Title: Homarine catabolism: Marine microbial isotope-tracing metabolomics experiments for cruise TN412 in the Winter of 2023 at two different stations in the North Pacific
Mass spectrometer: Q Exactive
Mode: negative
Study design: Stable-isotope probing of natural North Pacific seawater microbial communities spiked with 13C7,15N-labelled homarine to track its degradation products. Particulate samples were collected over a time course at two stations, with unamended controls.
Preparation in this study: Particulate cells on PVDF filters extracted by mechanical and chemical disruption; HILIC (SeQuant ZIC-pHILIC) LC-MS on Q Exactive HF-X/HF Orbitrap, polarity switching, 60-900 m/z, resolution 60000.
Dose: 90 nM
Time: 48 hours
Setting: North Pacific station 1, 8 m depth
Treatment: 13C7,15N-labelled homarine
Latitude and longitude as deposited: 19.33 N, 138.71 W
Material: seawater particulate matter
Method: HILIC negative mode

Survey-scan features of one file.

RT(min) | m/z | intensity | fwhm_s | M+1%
5.28 | 134.046 | 3.8e5 | 26 | -
5.30 | 106.040 | 3.1e5 | 6 | -
5.34 | 93.000 | 3.9e5 | 14 | -
5.39 | 61.001 | 3.0e5 | 6 | -
5.53 | 106.040 | 1.7e6 | 5 | -
5.53 | 83.024 | 5.2e5 | 4 | -
5.53 | 107.035 | 3.3e5 | 4 | -
5.53 | 82.040 | 2.8e5 | 5 | -
5.53 | 109.040 | 2.7e5 | 4 | -
5.53 | 91.029 | 2.6e5 | 9 | -
5.73 | 61.001 | 4.2e5 | 19 | -
5.77 | 126.904 | 2.7e6 | 11 | -
5.79 | 83.024 | 5.2e5 | 4 | -
5.91 | 106.040 | 1.9e6 | 7 | -
5.91 | 83.024 | 5.4e5 | 7 | -
5.91 | 109.040 | 2.8e5 | 8 | -
5.92 | 107.035 | 3.0e5 | 8 | -
6.00 | 63.991 | 3.5e5 | 14 | -
6.03 | 61.987 | 3.8e7 | 15 | -
6.03 | 146.965 | 1.2e6 | 20 | -
6.06 | 106.040 | 1.4e6 | 4 | -
6.06 | 83.024 | 3.2e5 | 7 | -
6.09 | 61.001 | 3.2e5 | 19 | -
6.11 | 255.233 | 6.2e5 | 440 | -
6.21 | 71.013 | 4.6e5 | 32 | -
6.33 | 106.040 | 9.0e5 | 5 | -
6.33 | 83.024 | 2.8e5 | 5 | -
6.38 | 144.060 | 3.2e5 | 23 | -
6.49 | 106.040 | 3.1e5 | 11 | -
6.72 | 106.040 | 8.6e5 | 4 | -
6.72 | 83.024 | 2.9e5 | 4 | -
6.80 | 106.040 | 7.9e5 | 4 | -
6.99 | 106.040 | 5.5e5 | 9 | -
7.06 | 80.964 | 6.2e5 | 101 | -
7.09 | 116.928 | 3.4e5 | 104 | -
7.22 | 89.023 | 4.3e6 | 30 | 4
7.25 | 106.040 | 7.0e5 | 7 | -
7.25 | 83.024 | 3.1e5 | 4 | -
7.26 | 61.001 | 4.6e5 | 36 | -
7.28 | 94.980 | 2.8e6 | 360 | -
7.52 | 135.944 | 2.7e5 | 181 | -
7.74 | 106.040 | 4.6e5 | 4 | -
7.80 | 61.001 | 3.3e5 | 6 | -
7.88 | 166.054 | 2.1e6 | 566 | -
7.88 | 61.001 | 4.3e5 | 60 | -
8.19 | 106.040 | 2.1e6 | 10 | 4
8.19 | 107.035 | 4.4e5 | 9 | -
8.19 | 91.029 | 3.1e5 | 10 | -
8.19 | 132.056 | 3.0e5 | 10 | -
8.26 | 83.024 | 4.8e5 | 10 | -
8.26 | 109.040 | 3.5e5 | 10 | -
8.39 | 128.034 | 2.3e6 | 14 | 7
8.42 | 124.990 | 1.3e6 | 21 | -
8.51 | 106.040 | 2.0e6 | 6 | -
8.51 | 83.024 | 5.1e5 | 4 | -
8.51 | 109.040 | 3.9e5 | 4 | -
8.51 | 107.035 | 3.7e5 | 7 | -
8.51 | 91.029 | 2.8e5 | 7 | -
8.56 | 139.016 | 3.8e5 | 11 | -
8.63 | 106.040 | 8.7e5 | 5 | -
8.66 | 116.928 | 3.1e5 | 87 | -
8.69 | 61.987 | 2.4e6 | 107 | -
8.76 | 61.001 | 2.9e5 | 6 | -
8.91 | 106.040 | 1.3e6 | 7 | 5
8.91 | 107.035 | 2.7e5 | 16 | -
8.93 | 83.024 | 3.7e5 | 12 | -
8.93 | 109.040 | 3.1e5 | 7 | -
9.05 | 150.041 | 4.5e5 | 11 | 9
9.05 | 75.008 | 4.3e5 | 16 | -
9.09 | 76.969 | 3.5e5 | 277 | -
9.16 | 106.040 | 2.4e6 | 4 | 6
9.16 | 83.024 | 7.6e5 | 4 | -
9.16 | 109.040 | 5.4e5 | 4 | -
9.16 | 107.035 | 4.7e5 | 5 | -
9.16 | 91.029 | 3.5e5 | 5 | -
9.16 | 132.056 | 2.8e5 | 5 | -
9.16 | 65.013 | 2.8e5 | 4 | -
9.16 | 92.024 | 2.6e5 | 4 | -
9.22 | 172.957 | 3.2e5 | 53 | -
9.40 | 78.918 | 4.2e6 | 4 | -
9.42 | 106.040 | 9.9e5 | 6 | -
9.62 | 265.922 | 3.0e5 | 13 | -
9.63 | 162.840 | 3.0e5 | 20 | -
9.65 | 180.841 | 6.4e5 | 27 | -
9.65 | 155.001 | 4.8e5 | 9 | -
9.66 | 78.918 | 3.9e7 | 19 | -
9.66 | 62.996 | 5.2e6 | 629 | -
9.66 | 142.916 | 4.1e6 | 21 | -
9.66 | 140.918 | 3.9e6 | 21 | -
9.68 | 80.916 | 4.6e7 | 19 | -
9.68 | 61.995 | 6.9e6 | 629 | -
9.68 | 158.844 | 3.2e5 | 19 | -
9.69 | 160.842 | 5.5e5 | 21 | -
9.69 | 61.001 | 5.2e5 | 32 | -
9.73 | 106.040 | 1.1e6 | 3 | -
9.73 | 178.844 | 6.2e5 | 27 | -
9.73 | 107.035 | 2.7e5 | 14 | -
9.74 | 254.882 | 3.6e5 | 26 | -
9.74 | 252.884 | 3.4e5 | 31 | -
9.79 | 180.826 | 1.5e6 | 26 | -
9.79 | 184.822 | 1.5e6 | 26 | -
9.79 | 109.040 | 2.7e5 | 17 | -
9.80 | 182.824 | 3.0e6 | 26 | -
9.80 | 83.024 | 3.4e5 | 12 | -
10.07 | 61.987 | 1.8e6 | 12 | -
10.07 | 80.964 | 5.2e5 | 99 | -
10.08 | 100.985 | 4.6e5 | 4 | -
10.15 | 248.973 | 2.8e7 | 22 | 2
10.15 | 162.959 | 4.9e6 | 4 | -
10.15 | 228.932 | 4.7e6 | 4 | -
10.15 | 61.987 | 4.5e6 | 4 | -
10.15 | 188.939 | 3.4e6 | 4 | -
10.15 | 122.967 | 3.2e6 | 4 | -
10.15 | 166.957 | 1.2e6 | 5 | -
10.15 | 80.011 | 7.2e5 | 4 | -
10.15 | 144.975 | 4.7e5 | 4 | -
10.15 | 116.928 | 3.4e5 | 16 | -
10.30 | 92.927 | 7.7e5 | 6 | -
10.30 | 215.033 | 4.6e5 | 11 | 7
10.33 | 187.097 | 6.3e5 | 8 | 10
10.36 | 94.924 | 9.2e5 | 7 | -
10.36 | 138.874 | 3.8e5 | 20 | -
10.39 | 244.083 | 1.6e6 | 9 | 13
10.39 | 134.894 | 8.5e5 | 37 | -
10.39 | 136.891 | 2.9e5 | 36 | -
10.40 | 155.001 | 3.2e6 | 12 | 3
10.40 | 61.987 | 1.2e6 | 21 | -
10.40 | 208.934 | 4.3e5 | 17 | -
10.48 | 92.927 | 2.3e6 | 24 | -
10.48 | 94.924 | 1.7e6 | 16 | -
10.48 | 106.040 | 5.1e5 | 5 | -
10.48 | 136.877 | 3.7e5 | 21 | -
10.48 | 96.921 | 3.2e5 | 21 | -
10.51 | 246.057 | 3.6e5 | 45 | -
10.53 | 80.964 | 4.0e5 | 28 | -
10.57 | 106.040 | 4.9e5 | 5 | -
10.67 | 106.040 | 3.7e5 | 4 | -
10.90 | 106.040 | 6.1e5 | 4 | -
11.10 | 135.029 | 4.0e5 | 9 | 5
11.12 | 245.043 | 5.0e5 | 8 | 10
11.26 | 61.987 | 7.1e6 | 26 | -
11.26 | 140.975 | 3.4e5 | 17 | -
11.26 | 142.972 | 3.3e5 | 18 | -
11.26 | 184.007 | 3.1e5 | 34 | -
11.28 | 70.945 | 1.6e6 | 19 | -
11.28 | 87.971 | 3.4e5 | 14 | -
11.28 | 195.976 | 3.2e5 | 17 | -
11.29 | 72.942 | 1.4e6 | 18 | -
11.31 | 74.939 | 2.9e5 | 12 | -
11.35 | 88.003 | 3.4e5 | 22 | -
11.37 | 96.969 | 5.6e6 | 42 | -
11.37 | 98.966 | 2.3e6 | 41 | -
11.40 | 92.927 | 2.1e6 | 5 | -
11.40 | 94.924 | 1.4e6 | 4 | -
11.40 | 144.869 | 3.5e5 | 4 | -
11.40 | 146.866 | 3.2e5 | 4 | -
11.40 | 128.891 | 3.2e5 | 4 | 14
11.40 | 118.050 | 2.7e5 | 4 | -
11.42 | 215.033 | 5.4e5 | 5 | -
11.43 | 134.894 | 6.6e5 | 7 | -
11.43 | 208.934 | 4.5e5 | 5 | -
11.45 | 129.018 | 5.3e5 | 7 | 8
11.46 | 80.964 | 3.2e5 | 10 | -
11.56 | 61.001 | 3.7e5 | 18 | -
11.60 | 166.054 | 5.4e5 | 212 | 7
11.62 | 80.964 | 4.6e5 | 20 | -
11.68 | 61.001 | 4.2e5 | 37 | -
11.69 | 115.003 | 1.3e6 | 11 | 5
11.69 | 208.934 | 7.0e5 | 11 | -
11.69 | 71.013 | 4.1e5 | 11 | -
11.69 | 210.931 | 3.0e5 | 12 | -
11.69 | 286.912 | 2.9e5 | 11 | -
11.71 | 94.979 | 9.9e6 | 15 | -
11.71 | 172.957 | 4.4e6 | 12 | -
11.71 | 154.947 | 1.7e6 | 12 | -
11.71 | 76.969 | 1.2e6 | 15 | -
11.71 | 232.925 | 6.9e5 | 11 | -
11.71 | 173.957 | 4.2e5 | 13 | 14
11.71 | 174.954 | 3.0e5 | 12 | -
11.74 | 95.979 | 5.0e5 | 15 | -
11.75 | 124.006 | 1.5e6 | 9 | 3
11.75 | 96.976 | 3.4e5 | 15 | -
11.75 | 194.939 | 3.1e5 | 14 | -
11.77 | 106.040 | 4.9e5 | 7 | -
11.79 | 128.032 | 1.2e6 | 11 | -
11.85 | 248.973 | 1.8e7 | 294 | 2
11.85 | 134.894 | 1.3e6 | 5 | -
11.85 | 100.985 | 7.8e5 | 4 | -
11.85 | 122.967 | 4.8e5 | 4 | -
11.85 | 162.959 | 4.7e5 | 7 | -
11.85 | 80.916 | 3.6e5 | 4 | -
11.85 | 78.918 | 3.2e5 | 4 | -
11.85 | 180.926 | 3.1e5 | 6 | -
11.85 | 80.011 | 2.7e5 | 4 | -
12.02 | 106.040 | 4.0e5 | 4 | -
12.03 | 267.072 | 8.0e6 | 11 | 11
12.03 | 289.054 | 5.9e5 | 14 | 12
12.03 | 145.061 | 4.3e5 | 13 | 10
12.12 | 80.964 | 5.7e5 | 31 | -
12.14 | 61.996 | 4.6e5 | 120 | -
